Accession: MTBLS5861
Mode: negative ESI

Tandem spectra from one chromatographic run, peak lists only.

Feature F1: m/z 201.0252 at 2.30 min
80.0135 = 7294
80.0851 = 4592
80.9647 = 8051
105.0214 = 9120
107.0231 = 8803
121.0278 = 7861
141.0303 = 4213
143.1096 = 9999
150.1926 = 4277
171.9604 = 5092

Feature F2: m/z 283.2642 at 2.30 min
79.8860 = 317
82.0177 = 721
121.0485 = 734
126.9049 = 3728
142.9168 = 501
166.9070 = 410
238.9783 = 301
239.0513 = 501
240.2419 = 381
283.2637 = 9999

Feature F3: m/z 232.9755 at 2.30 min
98.0289 = 1860
101.0047 = 1871
101.9341 = 1559
134.0379 = 1688
134.8678 = 1817
146.0243 = 9999
147.0094 = 3806
149.0540 = 1784
168.0851 = 1999
188.9868 = 1666

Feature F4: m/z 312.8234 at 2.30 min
126.9046 = 9999
172.0193 = 419
185.0511 = 557
199.0312 = 1551
227.0617 = 1714
229.0414 = 871
255.2336 = 317
257.0384 = 296
271.0518 = 6865
272.0556 = 831

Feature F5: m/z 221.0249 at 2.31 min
93.0346 = 9335
118.9958 = 9740
130.9407 = 9999
134.0244 = 9374
135.0185 = 6308
136.0381 = 8930
137.0373 = 8153
150.0217 = 6606
167.0659 = 5869
192.0300 = 6972

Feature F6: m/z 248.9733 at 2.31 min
72.0115 = 510
111.0287 = 370
112.0496 = 484
126.9057 = 962
130.9406 = 388
134.0280 = 500
136.0084 = 420
162.0196 = 525
178.0508 = 555
248.9732 = 9999

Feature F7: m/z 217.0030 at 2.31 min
79.9517 = 2861
97.9703 = 2861
100.9246 = 5961
111.0088 = 4758
116.9279 = 6069
118.9934 = 9999
119.9274 = 2700
157.9829 = 3022
174.0078 = 4946
205.7749 = 2512

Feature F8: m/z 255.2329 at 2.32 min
94.0317 = 403
97.9768 = 343
115.8734 = 276
124.0477 = 359
124.9959 = 270
137.0063 = 384
137.0324 = 645
164.9866 = 785
237.1781 = 283
255.2334 = 9999

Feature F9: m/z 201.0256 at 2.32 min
79.9558 = 7084
83.0517 = 6850
83.0806 = 3857
99.9281 = 8422
108.0490 = 8778
116.9297 = 9999
156.9959 = 3149
157.0372 = 4606
169.0348 = 3347
189.0434 = 3662

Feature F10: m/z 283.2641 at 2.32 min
111.0079 = 627
113.0390 = 463
126.9054 = 4470
157.9844 = 598
183.0679 = 820
195.9264 = 653
210.0621 = 414
224.0027 = 397
250.9462 = 423
283.2639 = 9999

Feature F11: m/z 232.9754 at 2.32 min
126.9966 = 2002
133.0114 = 1127
136.8572 = 1243
137.9404 = 1192
137.9686 = 932
146.0248 = 9999
147.0095 = 1026
147.0257 = 1546
176.9649 = 1250
216.8568 = 1359

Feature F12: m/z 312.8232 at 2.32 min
126.9046 = 9999
172.0197 = 452
173.9980 = 674
184.0205 = 320
199.0302 = 1000
227.0620 = 1463
229.0407 = 632
255.2332 = 486
271.0521 = 5873
272.0556 = 654

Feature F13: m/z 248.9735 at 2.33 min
81.0326 = 359
91.0533 = 357
126.9047 = 188
129.9335 = 257
163.0118 = 341
175.0254 = 186
179.9653 = 279
204.9920 = 221
216.9166 = 375
248.9735 = 9999

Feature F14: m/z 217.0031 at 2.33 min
83.0515 = 4123
105.0209 = 2353
116.9269 = 3813
118.9908 = 5136
138.0204 = 2715
156.9858 = 2851
157.1227 = 3574
161.0052 = 9999
184.0631 = 2510
185.0968 = 2766

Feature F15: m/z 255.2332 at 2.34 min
109.9488 = 614
118.0283 = 647
126.9449 = 536
154.9606 = 983
168.0451 = 712
172.0220 = 442
189.0182 = 446
196.1027 = 606
198.9570 = 995
255.2339 = 9999

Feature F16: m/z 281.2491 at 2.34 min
116.9355 = 1291
126.9051 = 6489
161.8996 = 1054
167.0438 = 1071
176.9800 = 892
183.8164 = 845
185.0911 = 776
205.9574 = 938
252.0552 = 759
281.2495 = 9999

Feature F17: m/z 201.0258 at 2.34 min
71.0146 = 5124
78.9603 = 9999
79.8777 = 3004
111.8883 = 3694
117.0260 = 3844
118.0287 = 4878
134.0466 = 4878
136.8204 = 5124
139.8619 = 3694
157.8200 = 3349

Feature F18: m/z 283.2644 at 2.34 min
113.8760 = 220
122.0414 = 201
125.0357 = 273
125.9596 = 354
126.9047 = 3830
134.0242 = 426
135.0094 = 203
145.1452 = 184
193.1888 = 208
283.2648 = 9999

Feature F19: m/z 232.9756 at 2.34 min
96.9710 = 1974
102.0333 = 1691
119.0159 = 3191
131.9714 = 1691
135.0373 = 2127
146.0244 = 9999
147.0092 = 6596
156.9001 = 1986
171.0464 = 1915
216.0134 = 1867

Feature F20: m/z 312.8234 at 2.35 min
126.9045 = 9999
172.0196 = 330
173.9981 = 572
199.0306 = 1055
211.0285 = 270
227.0618 = 1079
229.0391 = 778
255.2349 = 332
271.0517 = 3813
272.0543 = 382

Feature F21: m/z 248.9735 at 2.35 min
78.9577 = 501
130.9416 = 518
141.0530 = 396
146.0273 = 586
162.0206 = 456
164.0366 = 566
194.0760 = 381
198.9058 = 408
204.8580 = 776
248.9737 = 9999

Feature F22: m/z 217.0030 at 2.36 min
78.9591 = 6161
92.0261 = 4860
118.9932 = 9999
126.9047 = 4172
156.9844 = 5000
160.0831 = 6132
161.0022 = 7900
173.0178 = 4641
174.9936 = 6518
177.0556 = 3398

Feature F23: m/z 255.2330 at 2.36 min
97.0298 = 723
97.9445 = 659
118.0300 = 784
134.0444 = 728
136.0226 = 452
147.0074 = 558
187.8902 = 410
212.0577 = 779
235.2066 = 710
255.2330 = 9999

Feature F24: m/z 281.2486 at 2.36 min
117.8363 = 655
126.9048 = 8852
178.0183 = 964
184.9801 = 959
208.8116 = 766
238.0536 = 1256
239.0467 = 744
239.2018 = 1107
245.9169 = 733
281.2488 = 9999

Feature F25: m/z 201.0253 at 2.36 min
73.9683 = 8036
79.9560 = 9999
82.0498 = 5092
87.9338 = 3496
101.0639 = 6689
106.9990 = 4477
115.0764 = 7851
159.0389 = 5214
174.0168 = 7914
187.9552 = 8036

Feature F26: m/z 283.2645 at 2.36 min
98.9345 = 256
108.8639 = 194
126.9042 = 2700
189.1327 = 349
212.8648 = 234
214.1081 = 324
221.1364 = 390
224.1070 = 221
267.2307 = 327
283.2638 = 9999

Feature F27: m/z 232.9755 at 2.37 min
92.0513 = 1797
99.0110 = 1697
119.0174 = 2020
134.0251 = 2220
146.0240 = 9999
147.0062 = 2243
163.0038 = 1473
163.0212 = 1451
188.9877 = 4106
206.9431 = 2031

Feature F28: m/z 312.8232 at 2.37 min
126.9046 = 9999
172.0171 = 427
173.9993 = 649
185.0496 = 471
199.0294 = 1286
227.0623 = 1600
229.0419 = 1317
255.2301 = 284
271.0514 = 5659
272.0550 = 900

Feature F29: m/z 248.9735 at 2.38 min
75.0251 = 329
93.0003 = 383
123.0837 = 428
126.9033 = 407
137.0383 = 448
147.9438 = 420
162.0179 = 1249
176.0128 = 320
205.1068 = 478
248.9726 = 9999

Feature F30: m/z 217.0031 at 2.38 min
78.9579 = 5087
81.9513 = 2225
104.1387 = 2282
127.0238 = 5175
129.0222 = 9999
131.0060 = 3757
147.0580 = 5405
159.8951 = 6645
200.7904 = 2341
200.9171 = 4450
